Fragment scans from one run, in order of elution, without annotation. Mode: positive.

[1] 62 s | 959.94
DOMINANT (>70%)	959.96
TRACE (<10%)	311.09, 675.66, 712.70, 823.41, 956.34, 957.97, 959.76, 960.17

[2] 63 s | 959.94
DOMINANT (>70%)	959.97
MINOR (10-30%)	777.69
TRACE (<10%)	403.81, 435.34, 461.86, 711.64, 726.00, 755.21, 770.60, 773.35, 839.63, 865.63, 928.97, 959.83

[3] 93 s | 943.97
DOMINANT (>70%)	943.99
TRACE (<10%)	107.97, 657.90, 747.58, 764.68, 785.63, 787.71, 789.95, 790.28, 810.98, 872.04, 886.65, 931.64, 942.25

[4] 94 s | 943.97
DOMINANT (>70%)	943.99
MINOR (10-30%)	714.64
TRACE (<10%)	582.75, 665.66, 678.73, 718.66, 736.72, 798.34, 811.58, 814.69, 822.68, 942.44, 943.74

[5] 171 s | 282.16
DOMINANT (>70%)	282.17
MINOR (10-30%)	205.13
TRACE (<10%)	140.15, 178.12, 196.09, 205.06, 215.09, 217.05, 231.59, 237.10, 239.99, 264.16, 273.06, 276.08

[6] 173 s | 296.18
DOMINANT (>70%)	296.18
MINOR (10-30%)	182.64, 219.10, 221.12, 236.98, 243.05, 244.67, 252.63, 257.24, 258.41, 262.56, 279.17, 284.07, 286.11

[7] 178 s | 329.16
DOMINANT (>70%)	329.17
MINOR (10-30%)	71.13, 82.75, 207.06, 249.15, 275.08, 292.11, 308.54, 327.16
TRACE (<10%)	184.99, 211.58, 249.11, 298.74, 300.59

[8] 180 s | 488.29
DOMINANT (>70%)	488.30
MINOR (10-30%)	470.29
TRACE (<10%)	73.37, 250.16, 391.67, 410.65, 412.28, 413.26, 414.26, 431.30, 485.23, 485.80, 486.23, 486.29

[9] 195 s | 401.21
DOMINANT (>70%)	401.22
MAJOR (30-70%)	399.20
MINOR (10-30%)	241.14, 259.13, 307.15, 307.74, 353.15, 354.15
TRACE (<10%)	215.05, 257.15, 303.01, 324.17, 360.17, 374.21

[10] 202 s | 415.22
DOMINANT (>70%)	415.23
MAJOR (30-70%)	376.20
MINOR (10-30%)	261.86, 301.13, 389.50
TRACE (<10%)	135.06, 169.10, 179.97, 271.82, 308.13, 339.58, 342.92, 377.21, 415.29

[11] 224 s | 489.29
DOMINANT (>70%)	489.30
TRACE (<10%)	69.85, 107.05, 206.10, 288.95, 315.18, 320.64, 364.88, 373.26, 379.85, 397.57, 426.32, 430.30, 487.26

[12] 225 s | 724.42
DOMINANT (>70%)	437.19
MINOR (10-30%)	438.20, 439.19
TRACE (<10%)	245.55, 276.12, 289.87, 308.21, 387.31, 437.11, 439.24, 495.33, 533.01, 601.54, 682.14

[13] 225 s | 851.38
DOMINANT (>70%)	437.19
MINOR (10-30%)	438.19, 807.99
TRACE (<10%)	132.99, 184.99, 355.19, 422.57, 460.62, 494.84, 634.09, 651.40, 732.32, 793.26, 810.05

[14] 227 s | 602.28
DOMINANT (>70%)	602.30
MINOR (10-30%)	530.24
TRACE (<10%)	210.16, 324.21, 421.21, 431.20, 445.89, 475.20, 516.22, 517.23, 523.95, 531.24, 532.22, 587.11

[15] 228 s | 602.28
DOMINANT (>70%)	602.30
TRACE (<10%)	220.12, 304.07, 324.14, 331.12, 428.86, 441.18, 474.21, 518.22, 527.70, 530.24, 531.24, 532.23, 533.25

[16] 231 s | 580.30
DOMINANT (>70%)	580.32
MINOR (10-30%)	209.07, 226.10, 268.11, 439.24, 577.35
TRACE (<10%)	97.07, 112.00, 194.05, 225.06, 228.10, 295.20, 329.73, 552.32

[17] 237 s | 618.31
DOMINANT (>70%)	618.33
MAJOR (30-70%)	616.32
TRACE (<10%)	322.12, 383.16, 403.14, 436.33, 530.23, 531.24, 532.26, 533.26, 546.27, 561.77, 586.33, 590.33

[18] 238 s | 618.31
DOMINANT (>70%)	618.33
MAJOR (30-70%)	616.31
MINOR (10-30%)	546.27
TRACE (<10%)	159.11, 383.17, 403.13, 423.20, 471.23, 503.23, 530.24, 532.25, 547.28, 586.33, 616.41

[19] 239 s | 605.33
DOMINANT (>70%)	605.34
MAJOR (30-70%)	210.15, 602.29
MINOR (10-30%)	211.15, 224.16, 365.15, 603.30
TRACE (<10%)	182.15, 211.09, 251.09, 351.15, 375.23, 601.41, 602.37

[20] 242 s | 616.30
DOMINANT (>70%)	616.31
MINOR (10-30%)	530.24
TRACE (<10%)	210.15, 402.16, 403.14, 404.15, 419.17, 516.25, 531.24, 532.25, 546.27, 547.27, 559.24, 614.30

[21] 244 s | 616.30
DOMINANT (>70%)	616.31
MINOR (10-30%)	530.24
TRACE (<10%)	208.11, 225.13, 330.48, 396.68, 461.23, 489.22, 531.24, 532.25, 546.27, 562.28, 613.29, 614.29

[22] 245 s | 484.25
DOMINANT (>70%)	484.27
MAJOR (30-70%)	223.08
MINOR (10-30%)	317.16, 346.16, 374.19, 424.24, 482.27
TRACE (<10%)	215.12, 236.09, 352.53, 372.18, 449.11, 467.26, 482.23

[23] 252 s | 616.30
DOMINANT (>70%)	616.31
MINOR (10-30%)	544.26
TRACE (<10%)	332.10, 417.16, 470.22, 503.22, 530.24, 531.24, 532.24, 545.26, 546.25, 560.25, 613.81, 614.30

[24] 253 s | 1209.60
DOMINANT (>70%)	616.31
MAJOR (30-70%)	617.32
MINOR (10-30%)	618.31
TRACE (<10%)	350.31, 544.30, 597.42, 616.77, 618.38, 619.33, 711.24, 738.83, 787.62, 802.08, 970.64

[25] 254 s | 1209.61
DOMINANT (>70%)	616.31
MAJOR (30-70%)	617.32
MINOR (10-30%)	618.32
TRACE (<10%)	170.71, 472.27, 607.60, 615.90, 616.42, 617.23, 617.45, 617.55, 619.31, 622.24, 703.74

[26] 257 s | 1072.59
DOMINANT (>70%)	479.29
MAJOR (30-70%)	477.27, 616.32
MINOR (10-30%)	480.29, 617.32, 619.32
TRACE (<10%)	316.19, 334.23, 356.01, 481.29, 617.42, 618.30, 619.88, 1006.12

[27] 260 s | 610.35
DOMINANT (>70%)	375.23
MAJOR (30-70%)	134.10, 262.14, 610.36
MINOR (10-30%)	80.80, 234.14, 241.10, 312.18, 316.64, 376.23, 469.28, 480.31, 586.77, 607.34

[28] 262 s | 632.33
DOMINANT (>70%)	632.34
MINOR (10-30%)	546.27
TRACE (<10%)	239.09, 252.07, 334.12, 336.12, 437.21, 531.23, 544.30, 547.28, 548.27, 558.29, 563.27, 630.32

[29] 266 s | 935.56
DOMINANT (>70%)	479.29
MINOR (10-30%)	477.27, 478.27, 480.29, 481.29
TRACE (<10%)	196.04, 343.21, 409.25, 477.88, 521.03, 620.38, 864.69, 871.77, 898.26

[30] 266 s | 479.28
DOMINANT (>70%)	479.29
MINOR (10-30%)	477.27
TRACE (<10%)	169.10, 237.20, 314.04, 327.17, 341.18, 343.20, 344.20, 445.06, 463.81, 479.09, 479.13, 479.22

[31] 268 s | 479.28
DOMINANT (>70%)	479.29
MINOR (10-30%)	477.27
TRACE (<10%)	341.19, 343.20, 344.20, 476.79

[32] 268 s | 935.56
DOMINANT (>70%)	479.29
MINOR (10-30%)	477.27, 480.29
TRACE (<10%)	147.82, 200.28, 259.84, 343.19, 419.45, 477.68, 478.21, 478.27, 481.29, 482.38, 685.75

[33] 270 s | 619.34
DOMINANT (>70%)	210.15, 616.31, 619.36
MAJOR (30-70%)	379.17, 617.32
MINOR (10-30%)	211.15, 224.17, 380.18, 388.25, 544.26, 545.26
TRACE (<10%)	319.28, 350.15, 492.25

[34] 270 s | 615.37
DOMINANT (>70%)	210.15
MINOR (10-30%)	167.10, 211.15, 379.17, 544.26
TRACE (<10%)	99.64, 135.84, 152.07, 168.10, 224.16, 265.10, 388.22, 392.15, 545.26

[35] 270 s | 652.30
DOMINANT (>70%)	652.31
MINOR (10-30%)	392.18
TRACE (<10%)	154.02, 262.09, 401.38, 431.28, 481.21, 528.24, 545.51, 546.23, 567.35, 569.78, 570.72, 650.40

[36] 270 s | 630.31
DOMINANT (>70%)	216.10, 630.33
MINOR (10-30%)	56.60, 185.08, 206.12, 217.10, 239.09, 343.13, 404.21, 408.40, 415.23, 416.24, 546.26, 581.29

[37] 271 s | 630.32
DOMINANT (>70%)	216.10, 630.33
MINOR (10-30%)	217.11, 415.24, 416.24
TRACE (<10%)	134.10, 157.08, 172.11, 205.08, 234.11, 392.19, 546.28, 547.27, 562.30

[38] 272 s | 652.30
DOMINANT (>70%)	652.31
TRACE (<10%)	307.16, 310.12, 334.12, 392.16, 405.17, 406.14, 437.21, 517.90, 518.93, 549.25, 593.35, 596.27, 650.32

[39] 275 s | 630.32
DOMINANT (>70%)	630.33
MINOR (10-30%)	216.10, 544.26
TRACE (<10%)	206.12, 217.11, 332.11, 415.23, 416.24, 435.21, 459.24, 503.24, 545.26, 546.26, 560.25

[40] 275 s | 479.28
DOMINANT (>70%)	479.29
MAJOR (30-70%)	477.27
TRACE (<10%)	118.77, 157.10, 232.74, 258.10, 261.14, 325.15, 334.64, 341.19, 343.20, 344.20, 418.17, 443.02

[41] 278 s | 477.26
DOMINANT (>70%)	477.27
MINOR (10-30%)	343.19
TRACE (<10%)	148.07, 249.35, 319.20, 323.64, 332.66, 341.19, 342.64, 388.15, 422.63, 461.12, 475.32, 477.15

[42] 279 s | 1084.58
DOMINANT (>70%)	477.27
MAJOR (30-70%)	478.27, 479.29, 630.33
MINOR (10-30%)	480.29, 631.33
TRACE (<10%)	226.95, 321.68, 343.22, 390.71, 416.89, 470.56, 632.33, 991.23

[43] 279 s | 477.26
DOMINANT (>70%)	477.27
MINOR (10-30%)	343.20
TRACE (<10%)	140.96, 168.57, 252.60, 257.10, 295.62, 307.16, 317.62, 332.18, 353.49, 365.62, 409.16, 457.30

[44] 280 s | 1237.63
DOMINANT (>70%)	630.33
MINOR (10-30%)	631.33, 632.33
TRACE (<10%)	281.52, 421.87, 504.84, 616.31, 629.08, 629.97, 630.41, 631.65, 632.39, 633.33, 901.18

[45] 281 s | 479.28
DOMINANT (>70%)	479.29
MAJOR (30-70%)	477.27
TRACE (<10%)	191.08, 211.15, 237.52, 255.13, 275.11, 278.59, 285.07, 296.40, 327.17, 332.66, 343.20, 413.13

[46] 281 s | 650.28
DOMINANT (>70%)	650.30
MINOR (10-30%)	647.30
TRACE (<10%)	186.69, 229.95, 250.14, 342.14, 405.17, 416.49, 429.16, 436.63, 441.25, 596.30, 617.68, 646.30

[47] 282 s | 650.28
DOMINANT (>70%)	650.30
TRACE (<10%)	205.00, 219.08, 223.09, 255.07, 340.65, 390.15, 509.08, 545.57, 596.28, 616.77, 617.30, 647.30, 648.38

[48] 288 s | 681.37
DOMINANT (>70%)	681.38
MINOR (10-30%)	439.23
TRACE (<10%)	252.11, 323.27, 327.64, 407.23, 407.79, 440.24, 507.28, 543.68, 568.82, 603.34, 637.37, 679.36

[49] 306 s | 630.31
DOMINANT (>70%)	630.33
MINOR (10-30%)	216.10, 544.25, 545.26, 573.34
TRACE (<10%)	196.13, 288.05, 327.10, 389.22, 435.20, 575.33, 595.32, 596.31, 597.30

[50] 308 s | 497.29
DOMINANT (>70%)	497.30
MINOR (10-30%)	359.20
TRACE (<10%)	237.11, 343.15, 360.20, 360.53, 382.15, 421.16, 429.10, 458.20, 471.74, 494.28, 495.25, 495.28

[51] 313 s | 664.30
DOMINANT (>70%)	664.32
TRACE (<10%)	227.11, 295.14, 296.86, 361.16, 421.20, 448.23, 459.79, 523.43, 549.38, 558.24, 617.79, 640.46, 664.45

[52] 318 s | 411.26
DOMINANT (>70%)	411.27
MINOR (10-30%)	156.04, 169.05, 240.13, 255.12, 269.14, 281.14
TRACE (<10%)	78.43, 127.18, 184.07, 207.18, 211.14, 362.50, 378.51

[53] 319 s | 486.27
DOMINANT (>70%)	486.28
MINOR (10-30%)	223.08, 317.16, 346.16, 468.27, 484.27
TRACE (<10%)	210.08, 236.09, 237.09, 269.08, 408.24, 426.26, 469.27, 483.30

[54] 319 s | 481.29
DOMINANT (>70%)	481.30
MINOR (10-30%)	448.31
TRACE (<10%)	123.08, 153.11, 299.15, 345.21, 346.23, 412.35, 416.27, 419.24, 441.30, 449.31, 478.18, 481.43

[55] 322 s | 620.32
DOMINANT (>70%)	620.33
MINOR (10-30%)	134.10, 355.16, 379.18
TRACE (<10%)	246.15, 276.15, 288.15, 291.56, 380.17, 389.24, 452.12, 581.10, 618.05, 618.38

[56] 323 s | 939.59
DOMINANT (>70%)	481.30
MINOR (10-30%)	482.31
TRACE (<10%)	230.08, 283.37, 345.22, 359.64, 479.28, 480.27, 487.29, 681.37, 707.61, 730.10, 856.61, 883.90

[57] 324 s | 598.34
DOMINANT (>70%)	244.13
MAJOR (30-70%)	355.22
MINOR (10-30%)	146.92, 161.08, 198.06, 210.15, 245.14, 262.15, 356.22
TRACE (<10%)	172.01, 230.12, 245.54, 286.58, 342.17

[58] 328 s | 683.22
DOMINANT (>70%)	683.24
MAJOR (30-70%)	559.32, 603.32, 621.24, 639.26
MINOR (10-30%)	284.13, 353.21, 431.63, 578.26, 588.03, 623.24, 641.24, 680.37, 681.39

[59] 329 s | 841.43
DOMINANT (>70%)	841.45
TRACE (<10%)	242.92, 391.37, 425.22, 439.22, 483.94, 649.91, 691.44, 744.25, 751.72, 792.12, 796.41, 838.97, 841.75

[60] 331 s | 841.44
DOMINANT (>70%)	841.45
MINOR (10-30%)	439.23
TRACE (<10%)	414.86, 421.23, 425.21, 426.21, 440.23, 441.25, 463.16, 481.31, 576.55, 736.82, 777.44, 839.45

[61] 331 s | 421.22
DOMINANT (>70%)	421.23
MINOR (10-30%)	421.30
TRACE (<10%)	99.67, 146.98, 227.05, 247.07, 289.12, 344.89, 350.89, 353.62, 363.65, 372.34, 386.12, 392.78

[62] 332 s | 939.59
DOMINANT (>70%)	481.30
MAJOR (30-70%)	479.29, 482.30
TRACE (<10%)	98.11, 246.78, 328.63, 447.43, 468.02, 478.92, 480.29, 483.30, 485.34, 486.29, 674.24

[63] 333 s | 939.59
DOMINANT (>70%)	481.30
MAJOR (30-70%)	479.29, 482.31
MINOR (10-30%)	480.29, 483.30
TRACE (<10%)	135.16, 162.04, 330.64, 431.85, 483.18, 483.81, 484.29, 485.35, 842.48

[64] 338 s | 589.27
DOMINANT (>70%)	589.29
MINOR (10-30%)	384.17, 441.23
TRACE (<10%)	175.15, 247.13, 355.16, 356.17, 376.19, 442.24, 471.88, 486.86, 501.36, 523.13, 535.22

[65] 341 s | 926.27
DOMINANT (>70%)	922.01
MAJOR (30-70%)	923.00
MINOR (10-30%)	140.11, 224.07, 242.08, 399.16, 403.18, 479.29, 677.98, 789.98, 923.10, 924.29, 926.28
TRACE (<10%)	468.27

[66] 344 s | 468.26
DOMINANT (>70%)	468.27
MINOR (10-30%)	408.25
TRACE (<10%)	142.09, 147.43, 151.16, 289.98, 328.12, 381.28, 384.16, 410.60, 418.86, 429.21, 429.71, 431.22

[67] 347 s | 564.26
DOMINANT (>70%)	564.27
MINOR (10-30%)	224.13, 346.16, 391.91, 561.29, 562.34
TRACE (<10%)	175.16, 294.22, 355.32, 387.08, 473.79, 483.97, 529.22, 564.37

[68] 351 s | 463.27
DOMINANT (>70%)	463.28
TRACE (<10%)	140.11, 199.11, 231.03, 323.24, 331.34, 384.44, 419.55, 420.03, 423.68, 433.14, 433.63, 436.61, 452.28

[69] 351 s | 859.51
DOMINANT (>70%)	859.54
MINOR (10-30%)	294.08, 298.92, 300.15, 472.25, 631.42
TRACE (<10%)	134.09, 177.08, 245.08, 283.10, 597.33, 709.47, 741.80, 859.39

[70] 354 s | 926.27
DOMINANT (>70%)	922.00, 923.01
MINOR (10-30%)	196.04, 224.07, 242.09, 399.16, 677.97, 789.98, 790.76, 790.98, 924.01, 924.30, 926.30, 926.48

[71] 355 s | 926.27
DOMINANT (>70%)	922.01
MAJOR (30-70%)	923.01
MINOR (10-30%)	143.06, 172.00, 224.07, 225.08, 789.99, 924.01, 924.29, 926.29
TRACE (<10%)	196.04, 214.05, 678.00, 791.01

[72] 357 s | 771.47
DOMINANT (>70%)	771.49
TRACE (<10%)	245.11, 279.14, 297.92, 376.87, 433.84, 453.48, 548.00, 602.45, 671.71, 685.41, 696.62, 738.59, 771.58

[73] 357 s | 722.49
DOMINANT (>70%)	722.49
MAJOR (30-70%)	238.11, 310.18, 321.20, 338.89, 340.98, 355.24, 435.27, 451.63, 536.40, 542.71, 543.77, 641.35, 646.94

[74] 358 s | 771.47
DOMINANT (>70%)	771.49
TRACE (<10%)	127.04, 134.10, 243.13, 247.22, 318.97, 366.09, 541.21, 544.01, 578.30, 671.28, 685.40, 742.76, 768.53

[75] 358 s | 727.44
DOMINANT (>70%)	727.46
TRACE (<10%)	229.13, 262.09, 309.13, 554.62, 577.63, 621.67, 631.35, 642.35, 653.82, 675.90, 694.75, 727.26, 727.74

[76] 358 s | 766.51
DOMINANT (>70%)	766.54
MAJOR (30-70%)	766.42
MINOR (10-30%)	122.46, 158.96, 176.10, 240.22, 248.20, 427.22, 429.21, 446.84, 486.88, 624.75, 680.28, 709.06

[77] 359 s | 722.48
DOMINANT (>70%)	722.50
MAJOR (30-70%)	127.06, 133.09, 339.19, 394.81, 441.31, 550.08, 553.71, 579.33, 615.09, 633.24, 681.03, 708.29, 722.31

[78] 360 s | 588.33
DOMINANT (>70%)	588.35
TRACE (<10%)	133.10, 135.12, 147.12, 200.11, 208.05, 223.10, 243.17, 296.14, 411.46, 556.32, 560.35, 560.82, 573.38

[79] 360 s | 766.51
DOMINANT (>70%)	766.53
MAJOR (30-70%)	122.07, 133.09, 158.97, 288.93, 301.25, 431.13, 561.18, 603.42, 622.23, 674.81, 683.25, 686.24, 735.48

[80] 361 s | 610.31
DOMINANT (>70%)	610.33
MINOR (10-30%)	318.10, 453.25, 497.24, 498.24
TRACE (<10%)	210.15, 221.04, 274.11, 289.06, 319.10, 410.21, 454.26, 455.25, 465.22

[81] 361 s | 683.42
DOMINANT (>70%)	683.43
TRACE (<10%)	142.06, 288.15, 288.92, 331.18, 435.21, 597.32, 603.33, 629.87, 647.18, 649.17, 680.37, 683.24, 683.33

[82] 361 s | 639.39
DOMINANT (>70%)	639.41
TRACE (<10%)	125.10, 155.07, 186.09, 201.14, 210.15, 230.14, 303.15, 342.17, 449.31, 467.31, 468.32, 481.28, 609.76

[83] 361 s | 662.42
DOMINANT (>70%)	662.43
MAJOR (30-70%)	182.15, 383.29
MINOR (10-30%)	127.16, 133.08, 184.04, 195.06, 210.15, 292.23, 384.29, 405.27, 406.27
TRACE (<10%)	432.11, 439.20

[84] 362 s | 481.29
DOMINANT (>70%)	481.30
MAJOR (30-70%)	248.15, 343.20, 347.23, 479.29
MINOR (10-30%)	182.90, 196.04, 202.99, 249.15, 361.85, 393.59, 414.82, 433.63, 434.59

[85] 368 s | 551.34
DOMINANT (>70%)	551.35
TRACE (<10%)	111.57, 171.07, 271.15, 323.05, 379.16, 436.10, 465.25, 497.49, 498.82, 501.65, 509.99, 511.30, 548.27

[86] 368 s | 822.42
DOMINANT (>70%)	822.44
MINOR (10-30%)	210.15, 414.20, 431.22, 573.38, 705.40
TRACE (<10%)	112.20, 323.18, 346.89, 373.22, 449.25, 726.42, 733.41, 751.16

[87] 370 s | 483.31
DOMINANT (>70%)	483.32
MAJOR (30-70%)	481.30
TRACE (<10%)	177.13, 180.07, 227.15, 277.14, 291.14, 298.49, 345.21, 347.23, 388.91, 403.16, 460.66, 476.20

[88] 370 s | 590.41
DOMINANT (>70%)	588.35, 590.42
MAJOR (30-70%)	107.09, 199.09, 240.05, 347.17, 573.40, 574.40, 590.35
MINOR (10-30%)	143.68, 247.20, 434.88, 484.30, 530.28

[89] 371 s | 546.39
DOMINANT (>70%)	529.37, 546.39
MAJOR (30-70%)	96.09, 108.02, 215.09, 247.20, 307.20, 364.87, 443.85, 481.10, 488.30, 508.98, 530.38, 546.35

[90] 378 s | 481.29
DOMINANT (>70%)	481.30
MINOR (10-30%)	346.23
TRACE (<10%)	68.35, 177.11, 257.16, 286.49, 303.63, 331.20, 342.08, 345.21, 380.32, 457.99, 464.63, 478.33

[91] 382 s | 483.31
DOMINANT (>70%)	483.32
MINOR (10-30%)	481.30
TRACE (<10%)	189.58, 310.93, 344.20, 345.22, 346.22, 347.22, 359.20, 365.08, 370.88, 481.37, 483.18, 483.42

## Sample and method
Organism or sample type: Cyanobacteria
Instrument: maXis
Preparation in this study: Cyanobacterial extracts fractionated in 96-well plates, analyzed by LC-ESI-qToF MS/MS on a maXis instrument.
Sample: method: LC-ESI-qToF MS/MS, maXis
Data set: Cyanobacteria
MassIVE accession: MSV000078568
